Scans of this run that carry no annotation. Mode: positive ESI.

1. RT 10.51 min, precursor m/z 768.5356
376.2599 100
393.2863 37
398.2420 52
582.8587 3

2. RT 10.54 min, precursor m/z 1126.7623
376.2593 100
377.2624 22
394.2699 3
751.5103 21

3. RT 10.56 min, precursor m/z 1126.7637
376.2592 100
377.2623 21
394.2702 3
751.5099 20

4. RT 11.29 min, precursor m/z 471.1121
71.0848 4
299.2583 61
368.0855 100
471.1125 44

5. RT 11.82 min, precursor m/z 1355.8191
311.2587 26
434.2664 16
452.2768 100
903.5459 36

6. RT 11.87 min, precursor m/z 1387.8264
216.0635 2
299.2578 5
311.2580 23
434.2660 16
452.2766 100
903.5453 46
1387.8263 3

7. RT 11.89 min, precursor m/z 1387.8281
299.2570 2
311.2578 23
434.2662 16
452.2767 100
903.5447 41
1387.8278 3

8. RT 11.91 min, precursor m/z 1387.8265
311.2585 22
434.2674 16
452.2773 100
903.5464 42
1387.8275 3

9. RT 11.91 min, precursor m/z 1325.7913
311.2586 34
434.2676 19
452.2780 100
903.5469 58

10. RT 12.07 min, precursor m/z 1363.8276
299.2581 24
422.2663 17
440.2769 100
879.5448 43
1363.8268 3

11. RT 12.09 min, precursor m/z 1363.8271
299.2583 23
422.2664 17
440.2767 100
879.5447 41
1363.8263 4

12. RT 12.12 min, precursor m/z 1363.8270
299.2584 23
422.2669 18
440.2773 100
879.5455 40
1363.8250 3

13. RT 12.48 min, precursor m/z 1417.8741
313.2748 100
454.2941 48
907.5792 31
1417.8773 5

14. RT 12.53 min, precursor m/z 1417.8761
313.2743 100
436.2835 5
454.2932 73
907.5785 39
1417.8743 6

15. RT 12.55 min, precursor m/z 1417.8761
313.2741 82
436.2825 11
454.2934 100
907.5772 49
1417.8777 7

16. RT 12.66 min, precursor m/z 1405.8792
313.2734 23
436.2819 15
454.2921 100
907.5750 43
1405.8716 5

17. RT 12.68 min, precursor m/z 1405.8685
313.2733 22
436.2821 15
454.2921 100
907.5760 45
1405.8743 6

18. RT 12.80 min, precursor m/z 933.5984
216.0633 3
313.2746 28
339.2899 100
454.2929 35
480.3085 45
933.5925 13

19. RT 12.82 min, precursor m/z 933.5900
216.0632 3
313.2736 26
339.2893 100
436.2812 2
454.2924 35
480.3080 47
933.5930 13

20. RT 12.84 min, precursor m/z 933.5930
216.0633 3
282.2798 2
313.2736 27
339.2891 100
454.2921 31
480.3075 42
933.5926 11

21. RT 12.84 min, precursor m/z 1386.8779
313.2730 7
339.2895 38
454.2924 100
480.3076 57
907.5776 9
933.5915 17
959.6100 4
1386.8802 24

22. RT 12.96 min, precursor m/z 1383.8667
339.2905 30
462.2990 15
480.3094 100
959.6104 60

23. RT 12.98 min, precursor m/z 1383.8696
339.2894 28
462.2983 17
480.3083 100
959.6076 55

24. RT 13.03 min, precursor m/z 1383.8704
339.2896 28
462.2986 18
480.3087 100
959.6084 59

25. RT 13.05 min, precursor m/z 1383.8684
216.0622 2
339.2889 27
462.2967 16
480.3073 100
959.6062 60

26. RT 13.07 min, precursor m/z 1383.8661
339.2889 31
462.2967 18
480.3075 100
959.6075 52

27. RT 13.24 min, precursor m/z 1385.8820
327.2895 25
450.2975 17
468.3086 100
935.6091 53
1385.8849 2

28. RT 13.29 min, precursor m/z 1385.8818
327.2899 24
450.2989 18
468.3088 100
935.6091 54

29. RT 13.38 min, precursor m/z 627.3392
155.0098 4
174.0552 5
313.2738 72
436.2818 10
454.2925 100

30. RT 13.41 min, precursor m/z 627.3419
155.0110 4
174.0551 5
282.2798 7
313.2740 65
436.2820 11
454.2925 100

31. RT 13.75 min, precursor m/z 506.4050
86.0964 3
104.1071 100
132.1022 20
506.4055 48

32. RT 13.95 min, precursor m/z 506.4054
73.0276 3
104.1068 100
132.1020 18
506.4041 36

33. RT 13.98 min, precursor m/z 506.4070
104.1070 100
132.1023 16
367.3218 4
506.4038 35

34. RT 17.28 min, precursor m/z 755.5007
86.0967 5
184.0736 100
322.2381 10
755.4974 25

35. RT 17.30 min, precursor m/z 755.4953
86.0964 4
184.0738 100
322.2382 9
614.4774 7
755.4957 26

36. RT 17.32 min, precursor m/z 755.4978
86.0964 4
184.0738 100
322.2367 5
348.2547 5
755.4973 19

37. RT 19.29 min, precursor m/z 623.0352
95.0859 6
125.9921 9
186.9641 5
206.9695 4
245.9371 6
247.9357 5
248.9805 5
267.9415 6
269.9372 14
274.9324 7
287.9477 11
289.9445 20
291.9406 12
309.9526 8
331.9543 32
333.9507 8
351.9617 20
353.9568 10
373.9642 11
393.9720 50
413.9780 33
415.9731 22
455.9874 33
477.9901 49
481.4260 38
540.0063 89
558.0175 35
623.0330 100

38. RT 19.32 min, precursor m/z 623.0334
71.0855 4
95.0859 6
125.9915 11
186.9642 7
245.9386 5
248.9803 6
269.9372 15
287.9477 9
289.9438 20
290.9284 12
309.9525 7
311.9487 10
331.9539 28
333.9509 8
351.9613 21
353.9563 12
373.9644 9
393.9707 48
395.9672 8
413.9791 29
455.9881 30
477.9902 48
481.4262 38
540.0067 89
558.0165 33
623.0317 100

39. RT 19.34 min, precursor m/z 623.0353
95.0855 8
125.9912 9
186.9632 6
227.9264 5
245.9378 7
269.9366 13
274.9330 8
289.9442 18
331.9532 30
351.9608 19
353.9567 10
373.9653 9
393.9713 43
413.9780 26
455.9871 32
477.9900 47
481.4251 54
540.0065 84
623.0319 100

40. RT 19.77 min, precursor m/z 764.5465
81.0700 3
95.0853 6
184.0736 100
195.0040 4
591.5344 25
761.5859 21

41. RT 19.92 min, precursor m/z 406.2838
85.0648 8
95.0861 5
135.1173 3
142.0266 46
220.1701 17
276.2325 68
280.2639 17
290.2492 22
294.2443 14
335.7740 100
350.2693 9

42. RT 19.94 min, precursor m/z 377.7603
81.0696 5
83.0857 5
94.0650 14
97.1017 3
109.1014 3
121.1010 3
220.1700 17
233.2013 37
238.1803 9
280.2637 10
307.2501 100
321.2538 39

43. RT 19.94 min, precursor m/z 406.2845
85.0646 8
95.0857 5
142.0265 42
220.1694 16
276.2320 58
290.2467 18
294.2434 10
335.7737 100
360.2891 7

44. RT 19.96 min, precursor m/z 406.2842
85.0648 13
95.0859 9
121.1017 5
142.0266 45
220.1705 23
276.2331 96
290.2484 26
294.2433 19
335.7742 100

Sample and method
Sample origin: Vibrio
Acquired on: impact II
Study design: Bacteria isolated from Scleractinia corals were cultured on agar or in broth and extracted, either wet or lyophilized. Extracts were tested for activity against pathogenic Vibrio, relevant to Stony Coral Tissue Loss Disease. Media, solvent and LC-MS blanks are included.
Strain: Cn-5-10
Medium: agar
Extract: Wet
Dataset: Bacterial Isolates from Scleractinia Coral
